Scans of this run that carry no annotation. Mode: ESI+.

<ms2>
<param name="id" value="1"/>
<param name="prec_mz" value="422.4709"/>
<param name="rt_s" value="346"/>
<productMz>209.947 211.923 219.961 237.991 238.970 240.014 255.945 257.006 257.778 275.288 322.086 349.972 360.101 376.094 386.066 387.077 388.118 391.127 403.068 404.118 405.095 406.166</productMz>
<intensity>0.05 0.12 0.15 1.00 0.39 0.22 0.06 0.10 0.05 0.04 0.07 0.08 0.10 0.11 0.24 0.05 0.07 0.15 0.05 0.77 0.20 0.06</intensity>
</ms2>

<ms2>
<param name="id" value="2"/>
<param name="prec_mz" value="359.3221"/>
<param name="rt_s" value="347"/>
<productMz>111.116 129.082 155.007 195.178 225.117 238.973 253.174 256.100 257.053 275.111 276.040 303.064 312.095 313.010 321.122 322.174 323.125 331.186 340.077 341.128 342.292 351.147</productMz>
<intensity>0.07 0.08 0.08 0.06 0.06 0.06 0.08 0.07 0.07 1.00 0.16 0.06 0.15 0.18 0.18 0.39 0.06 0.13 0.17 0.69 0.11 0.06</intensity>
</ms2>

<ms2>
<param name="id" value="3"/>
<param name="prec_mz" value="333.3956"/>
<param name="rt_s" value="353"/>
<productMz>161.068 173.077 185.078 189.055 199.115 201.098 203.075 215.096 217.100 227.077 228.075 229.103 241.144 243.054 245.075 255.087 257.070 269.120 287.142 297.114 315.117 316.068</productMz>
<intensity>0.09 0.26 0.18 0.15 0.21 0.14 0.14 0.16 0.10 0.51 0.10 0.16 0.12 0.23 0.17 0.15 0.26 0.23 0.19 0.35 1.00 0.17</intensity>
</ms2>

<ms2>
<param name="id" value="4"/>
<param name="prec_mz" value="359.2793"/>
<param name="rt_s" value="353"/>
<productMz>209.142 225.109 245.002 253.143 265.928 269.076 270.067 273.052 275.093 299.219 303.050 312.121 314.000 315.032 316.228 320.918 321.943 323.189 339.175 340.121 341.138 343.106</productMz>
<intensity>0.22 0.31 0.25 0.21 0.14 0.16 0.26 0.60 1.00 0.13 0.24 0.28 0.21 0.23 0.15 0.19 0.41 0.31 0.72 0.85 0.67 0.13</intensity>
</ms2>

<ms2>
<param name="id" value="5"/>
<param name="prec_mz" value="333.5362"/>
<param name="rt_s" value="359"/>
<productMz>173.089 175.078 185.026 187.103 189.051 197.037 199.113 201.077 203.099 215.128 217.097 227.054 229.130 241.154 243.073 245.110 257.080 269.126 287.151 297.100 315.118 316.055</productMz>
<intensity>0.26 0.15 0.21 0.12 0.15 0.13 0.22 0.16 0.19 0.18 0.16 0.58 0.23 0.12 0.14 0.34 0.28 0.27 0.23 0.45 1.00 0.17</intensity>
</ms2>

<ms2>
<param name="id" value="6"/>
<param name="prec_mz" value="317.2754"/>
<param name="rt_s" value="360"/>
<productMz>173.096 185.008 187.109 201.206 203.081 215.117 227.099 229.094 231.038 233.000 243.081 245.068 246.102 247.036 257.143 271.154 281.232 289.167 297.052 298.049 299.138 300.168</productMz>
<intensity>0.06 0.04 0.05 0.05 0.06 0.14 0.08 0.15 0.10 0.05 0.10 0.51 0.06 0.04 0.07 0.12 0.07 0.05 0.09 0.07 1.00 0.06</intensity>
</ms2>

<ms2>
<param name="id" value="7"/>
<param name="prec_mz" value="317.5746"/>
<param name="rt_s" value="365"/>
<productMz>185.150 187.106 199.057 201.066 203.131 205.104 211.072 227.082 229.083 231.074 243.111 245.066 247.079 253.156 257.116 261.112 271.148 273.158 281.135 289.094 299.146 300.153</productMz>
<intensity>0.04 0.05 0.08 0.15 0.06 0.05 0.08 0.05 0.12 0.18 0.07 0.20 0.05 0.05 0.07 0.06 0.15 0.05 0.17 0.05 1.00 0.19</intensity>
</ms2>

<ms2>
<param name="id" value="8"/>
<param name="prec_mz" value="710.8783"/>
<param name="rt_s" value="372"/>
<productMz>276.086 359.175 360.177 364.036 365.113 366.217 372.102 373.133 375.162 382.086 383.120 424.021 602.114 603.117 620.183 662.087 666.312 673.124 674.113 675.114 691.195 692.200</productMz>
<intensity>0.10 1.00 0.15 0.19 0.07 0.08 0.06 0.31 0.37 0.06 0.08 0.05 0.06 0.05 0.17 0.04 0.05 0.05 0.08 0.05 0.06 0.19</intensity>
</ms2>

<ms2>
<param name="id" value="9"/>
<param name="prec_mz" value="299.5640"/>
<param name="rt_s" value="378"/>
<productMz>173.093 185.069 187.129 197.054 199.059 201.136 211.075 213.083 215.082 225.103 227.103 229.085 230.165 239.099 243.062 253.115 254.125 257.096 263.157 271.160 281.111 282.031</productMz>
<intensity>0.11 0.09 0.21 0.21 0.15 0.12 0.18 0.11 0.28 0.09 0.21 1.00 0.13 0.42 0.12 0.61 0.09 0.19 0.19 0.44 0.73 0.12</intensity>
</ms2>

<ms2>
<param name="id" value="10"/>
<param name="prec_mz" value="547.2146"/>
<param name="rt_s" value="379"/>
<productMz>275.113 293.117 294.058 295.134 296.100 297.132 397.194 434.959 450.162 486.130 487.212 504.156 511.066 513.066 516.182 528.172 529.115 530.090 531.238</productMz>
<intensity>0.10 0.20 0.03 1.00 0.16 0.05 0.03 0.03 0.02 0.05 0.02 0.02 0.03 0.02 0.03 0.02 0.07 0.08 0.03</intensity>
</ms2>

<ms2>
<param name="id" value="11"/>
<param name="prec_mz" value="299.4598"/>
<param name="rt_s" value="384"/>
<productMz>170.131 187.129 197.070 199.105 211.110 215.047 225.075 227.032 229.094 239.099 240.110 243.166 250.188 251.274 253.134 257.135 263.143 271.108 280.083 281.104 281.265 282.095</productMz>
<intensity>0.19 0.22 0.14 0.29 0.37 0.28 0.31 0.68 0.88 0.41 0.16 0.24 0.76 0.14 0.51 0.31 0.24 0.71 0.36 1.00 0.14 0.18</intensity>
</ms2>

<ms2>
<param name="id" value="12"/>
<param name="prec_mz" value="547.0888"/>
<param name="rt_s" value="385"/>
<productMz>275.142 277.154 278.177 293.121 294.132 295.118 296.098 297.096 486.129 501.210 527.169 528.115 529.174 530.214</productMz>
<intensity>0.12 0.03 0.02 1.00 0.14 0.25 0.04 0.04 0.03 0.03 0.05 0.09 0.05 0.05</intensity>
</ms2>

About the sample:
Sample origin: Fungi
MS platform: amaZon X
Preparation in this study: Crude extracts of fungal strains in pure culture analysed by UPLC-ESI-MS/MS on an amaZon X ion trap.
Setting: root endosphere isolate
Method: UPLC-ESI-MS/MS, amaZon X
Material: crude extract of pure fungal culture
Study: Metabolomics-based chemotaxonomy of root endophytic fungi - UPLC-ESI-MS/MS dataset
